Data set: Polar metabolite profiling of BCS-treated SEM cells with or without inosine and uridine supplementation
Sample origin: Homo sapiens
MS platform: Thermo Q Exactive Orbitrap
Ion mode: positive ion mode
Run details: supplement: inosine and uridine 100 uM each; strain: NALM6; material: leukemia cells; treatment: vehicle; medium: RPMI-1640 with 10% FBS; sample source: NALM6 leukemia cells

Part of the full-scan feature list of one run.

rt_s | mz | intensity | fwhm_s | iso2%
207 | 873.555 | 2.4e5 | 20 | -
207 | 327.008 | 2.1e5 | 16 | -
207 | 733.482 | 2.0e5 | 18 | -
207 | 164.055 | 1.7e5 | 10 | -
208 | 131.034 | 6.0e5 | 15 | -
208 | 71.939 | 3.3e5 | 8 | -
208 | 804.486 | 2.3e5 | 17 | -
208 | 669.421 | 1.8e5 | 8 | -
208 | 778.570 | 1.5e5 | 15 | -
208 | 112.039 | 1.4e5 | 6 | -
208 | 742.536 | 1.3e5 | 7 | -
208 | 314.146 | 1.2e5 | 11 | -
209 | 186.076 | 7.1e5 | 29 | -
209 | 294.154 | 4.2e5 | 80 | -
209 | 443.273 | 3.6e5 | 21 | -
209 | 198.087 | 3.5e5 | 46 | -
209 | 844.435 | 3.1e5 | 148 | -
209 | 97.076 | 2.1e5 | 14 | -
209 | 215.066 | 1.9e5 | 40 | -
209 | 222.122 | 1.8e5 | 16 | -
209 | 310.110 | 1.6e5 | 60 | -
211 | 218.139 | 4.4e5 | 22 | -
211 | 234.011 | 1.5e5 | 13 | -
211 | 399.748 | 1.3e5 | 20 | -
212 | 720.468 | 2.7e5 | 17 | -
212 | 271.092 | 2.3e5 | 26 | -
212 | 695.924 | 1.4e5 | 8 | -
213 | 215.102 | 2.2e5 | 32 | -
213 | 585.359 | 1.9e5 | 34 | -
213 | 868.508 | 1.9e5 | 21 | -
213 | 524.371 | 1.8e5 | 18 | -
213 | 368.315 | 1.4e5 | 10 | -
213 | 367.268 | 1.4e5 | 15 | -
213 | 299.161 | 1.3e5 | 9 | -
214 | 241.154 | 6.1e5 | 23 | -
214 | 71.939 | 3.2e5 | 15 | -
214 | 527.661 | 2.4e5 | 9 | -
214 | 826.497 | 1.8e5 | 17 | -
214 | 212.055 | 1.6e5 | 6 | -
214 | 825.486 | 1.4e5 | 15 | -
214 | 368.264 | 1.3e5 | 25 | -
215 | 782.974 | 3.1e5 | 33 | -
215 | 737.435 | 2.9e5 | 23 | -
215 | 540.833 | 2.3e5 | 13 | -
215 | 518.317 | 2.1e5 | 20 | -
215 | 781.460 | 1.9e5 | 23 | -
215 | 133.076 | 1.3e5 | 10 | -
216 | 156.065 | 6.0e5 | 61 | -
216 | 230.066 | 4.0e5 | 17 | -
216 | 740.463 | 2.0e5 | 13 | -
216 | 498.310 | 1.6e5 | 10 | -
216 | 726.540 | 1.5e5 | 10 | -
216 | 804.989 | 1.5e5 | 9 | -
216 | 477.309 | 1.4e5 | 13 | -
216 | 214.090 | 1.4e5 | 52 | -
216 | 521.337 | 1.4e5 | 16 | -
218 | 232.081 | 6.4e5 | 14 | -
218 | 491.983 | 5.8e5 | 129 | -
218 | 512.985 | 2.1e5 | 11 | -
218 | 845.438 | 2.1e5 | 40 | -
218 | 154.050 | 1.7e5 | 33 | -
218 | 173.064 | 1.7e5 | 15 | -
218 | 421.760 | 1.6e5 | 13 | -
218 | 496.340 | 1.5e5 | 17 | -
218 | 496.303 | 1.5e5 | 13 | -
219 | 761.463 | 2.1e5 | 10 | -
219 | 213.098 | 1.5e5 | 47 | -
219 | 832.585 | 1.4e5 | 7 | -
219 | 138.055 | 1.4e5 | 25 | -
219 | 720.550 | 1.1e5 | 21 | -
219 | 257.063 | 1.1e5 | 6 | -
219 | 157.072 | 1.0e5 | 7 | -
220 | 255.043 | 3.6e5 | 10 | -
220 | 157.097 | 2.4e5 | 21 | -
220 | 229.154 | 2.1e5 | 18 | -
220 | 517.305 | 2.1e5 | 16 | -
220 | 722.509 | 1.6e5 | 9 | -
220 | 308.069 | 1.4e5 | 21 | -
220 | 239.175 | 1.3e5 | 16 | -
220 | 793.555 | 1.3e5 | 22 | -
220 | 370.279 | 1.2e5 | 9 | -
221 | 388.253 | 4.5e5 | 14 | -
221 | 304.299 | 3.3e5 | 32 | -
221 | 155.045 | 2.9e5 | 29 | -
221 | 276.144 | 2.1e5 | 31 | -
221 | 208.170 | 1.8e5 | 15 | -
221 | 199.071 | 1.5e5 | 18 | -
221 | 577.413 | 1.2e5 | 7 | -
221 | 256.093 | 9.7e4 | 13 | -
222 | 216.196 | 1.9e5 | 16 | -
222 | 565.362 | 1.8e5 | 11 | -
222 | 136.039 | 1.3e5 | 6 | -
222 | 754.570 | 1.1e5 | 15 | -
223 | 413.775 | 3.7e5 | 14 | -
223 | 111.055 | 2.9e5 | 18 | -
223 | 90.108 | 2.6e5 | 33 | -
223 | 217.082 | 2.5e5 | 20 | -
223 | 348.064 | 1.5e5 | 16 | -
223 | 413.952 | 1.5e5 | 7 | -
223 | 164.143 | 1.4e5 | 74 | -
223 | 102.091 | 1.4e5 | 17 | -
223 | 435.939 | 1.4e5 | 14 | -
224 | 150.112 | 7.0e5 | 17 | -
224 | 162.076 | 5.7e5 | 31 | -
224 | 308.097 | 1.1e5 | 9 | -
226 | 158.118 | 2.6e5 | 29 | -
226 | 869.942 | 1.8e5 | 39 | -
226 | 835.603 | 1.3e5 | 10 | -
226 | 731.605 | 1.2e5 | 10 | -
227 | 702.539 | 1.1e5 | 33 | -
227 | 188.092 | 1.0e5 | 8 | -
228 | 281.099 | 3.8e5 | 20 | -
228 | 413.789 | 2.5e5 | 17 | -
228 | 604.058 | 2.0e5 | 21 | -
228 | 353.324 | 1.3e5 | 29 | -
228 | 183.076 | 1.3e5 | 9 | -
228 | 254.211 | 9.8e4 | 8 | -
229 | 572.085 | 2.2e5 | 24 | -
229 | 103.054 | 1.6e5 | 22 | -
229 | 142.123 | 1.3e5 | 79 | -
229 | 178.072 | 1.1e5 | 17 | -
229 | 260.185 | 8.6e4 | 10 | -
230 | 140.079 | 2.4e5 | 23 | -
230 | 71.939 | 2.4e5 | 6 | -
230 | 210.134 | 1.8e5 | 15 | -
230 | 247.088 | 1.1e5 | 11 | -
230 | 166.079 | 9.6e4 | 14 | -
231 | 137.059 | 3.6e5 | 14 | -
231 | 118.065 | 2.5e5 | 45 | -
231 | 240.152 | 1.0e5 | 7 | -
232 | 158.090 | 2.4e5 | 28 | -
232 | 217.140 | 2.0e5 | 20 | -
232 | 84.620 | 1.4e5 | 9 | -
232 | 190.086 | 1.2e5 | 18 | -
232 | 238.082 | 1.1e5 | 13 | -
232 | 314.146 | 1.1e5 | 18 | -
232 | 665.462 | 8.7e4 | 6 | -
232 | 98.077 | 6.6e4 | 5 | -
234 | 336.023 | 1.4e5 | 11 | -
234 | 171.103 | 1.3e5 | 17 | -
234 | 123.100 | 1.0e5 | 60 | -
234 | 86.060 | 1.0e5 | 9 | -
234 | 87.511 | 8.2e4 | 33 | -
235 | 199.116 | 1.7e5 | 15 | -
235 | 562.058 | 1.2e5 | 26 | -
235 | 280.162 | 1.1e5 | 40 | -
235 | 719.541 | 1.1e5 | 13 | -
236 | 763.992 | 1.3e5 | 10 | -
236 | 818.929 | 8.2e4 | 14 | -
237 | 203.055 | 1.9e5 | 16 | -
237 | 131.049 | 1.5e5 | 32 | -
237 | 708.487 | 1.2e5 | 40 | -
237 | 81.394 | 1.2e5 | 11 | -
237 | 254.108 | 1.1e5 | 15 | -
237 | 830.905 | 1.1e5 | 32 | -
237 | 90.547 | 1.0e5 | 25 | -
237 | 133.079 | 1.0e5 | 10 | -
237 | 218.102 | 7.6e4 | 9 | -
237 | 159.076 | 7.4e4 | 11 | -
238 | 270.060 | 4.8e5 | 34 | -
238 | 111.081 | 4.4e5 | 22 | -
238 | 129.066 | 1.3e5 | 28 | -
238 | 127.039 | 1.3e5 | 37 | -
238 | 281.140 | 1.3e5 | 40 | -
238 | 174.107 | 1.1e5 | 26 | -
238 | 815.695 | 1.1e5 | 16 | -
238 | 175.116 | 1.1e5 | 33 | -
238 | 147.092 | 9.6e4 | 38 | -
239 | 174.076 | 2.5e5 | 49 | -
239 | 178.118 | 1.2e5 | 18 | -
239 | 174.128 | 1.0e5 | 54 | -
239 | 133.086 | 7.8e4 | 8 | -
239 | 722.508 | 7.2e4 | 10 | -
240 | 206.102 | 1.5e5 | 8 | -
240 | 125.090 | 9.7e4 | 24 | -
242 | 254.125 | 4.3e5 | 21 | -
242 | 217.071 | 1.9e5 | 36 | -
242 | 253.117 | 1.1e5 | 14 | -
242 | 121.076 | 1.0e5 | 16 | -
243 | 665.463 | 1.2e5 | 40 | -
243 | 175.148 | 9.8e4 | 39 | -
243 | 785.503 | 9.4e4 | 15 | -
243 | 188.055 | 9.1e4 | 33 | -
243 | 310.310 | 8.6e4 | 17 | -
243 | 787.661 | 7.4e4 | 12 | -
243 | 174.112 | 6.9e4 | 21 | -
244 | 157.061 | 1.6e5 | 61 | -
244 | 731.542 | 7.0e4 | 8 | -
245 | 175.144 | 4.8e5 | 25 | -
245 | 137.071 | 1.3e5 | 45 | -
245 | 228.232 | 8.5e4 | 13 | -
245 | 213.160 | 8.4e4 | 21 | -
245 | 258.170 | 6.3e4 | 9 | -
246 | 492.985 | 1.7e5 | 18 | -
246 | 256.263 | 1.0e5 | 30 | -
247 | 795.608 | 1.2e5 | 13 | -
247 | 340.348 | 9.6e4 | 46 | -
247 | 400.304 | 9.5e4 | 9 | -
247 | 814.460 | 8.7e4 | 9 | -
247 | 428.951 | 8.2e4 | 13 | -
